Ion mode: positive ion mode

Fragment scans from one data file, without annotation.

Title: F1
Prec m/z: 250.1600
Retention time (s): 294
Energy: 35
59.050	20.2
70.066	9.7
72.081	4.2
84.082	3.3
84.960	10.5
98.986	3.7
101.060	7.7
109.045	61.5
110.050	3.2
117.092	1.4
123.026	16.6
124.029	1.3
126.128	23.6
127.132	1.4
137.041	2.6
143.999	3.7
179.087	20.0
179.089	3.9
180.092	1.4
207.108	3.0
250.160	100.0

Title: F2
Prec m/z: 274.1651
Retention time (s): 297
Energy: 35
72.082	100.0

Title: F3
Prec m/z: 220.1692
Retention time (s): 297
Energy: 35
86.097	31.3
87.045	18.7
90.977	32.3
220.169	100.0

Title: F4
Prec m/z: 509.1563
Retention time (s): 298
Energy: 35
109.045	100.0
138.072	44.8

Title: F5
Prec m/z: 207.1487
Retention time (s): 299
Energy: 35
72.081	100.0
73.085	46.7
74.088	2.1
84.960	20.2
102.971	2.2
125.986	4.3
132.052	2.6
143.997	4.3

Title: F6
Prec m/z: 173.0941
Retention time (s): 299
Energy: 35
55.055	2.2
72.045	15.8
83.087	4.2
88.954	3.4
89.072	20.6
109.103	4.3
131.049	100.0
132.053	10.5
145.102	2.0
148.979	4.9
171.149	28.9

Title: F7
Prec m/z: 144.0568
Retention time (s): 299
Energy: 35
62.930	14.6
79.018	8.0
84.960	2.4
88.024	6.1
103.957	7.9
120.024	2.2
121.966	100.0

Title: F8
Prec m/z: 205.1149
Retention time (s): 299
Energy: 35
72.082	100.0
73.085	5.2
131.049	2.5

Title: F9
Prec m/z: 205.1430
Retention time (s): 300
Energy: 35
72.082	100.0
73.085	5.7
131.051	2.6

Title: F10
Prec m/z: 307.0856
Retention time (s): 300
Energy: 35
70.066	34.1
72.082	27.6
131.051	2.7
145.065	14.0
200.107	10.3
202.123	100.0
203.126	11.7
264.045	20.5
265.052	4.8
266.063	30.2
267.064	6.6
268.058	14.9
282.055	43.2
283.059	6.5
284.074	53.2
285.074	10.6
286.069	23.7

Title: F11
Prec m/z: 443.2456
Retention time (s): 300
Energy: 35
72.082	100.0
73.085	3.7
204.138	10.4
205.144	2.3

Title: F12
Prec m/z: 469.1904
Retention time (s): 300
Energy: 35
70.066	17.3
72.081	50.5
145.067	7.7
200.109	3.1
202.123	100.0
203.126	13.4
264.045	28.5
266.061	38.0
267.068	5.7
268.058	12.5
282.055	54.7
283.063	6.5
284.073	57.0
285.079	9.6
286.069	17.2
307.088	4.0
469.196	5.1
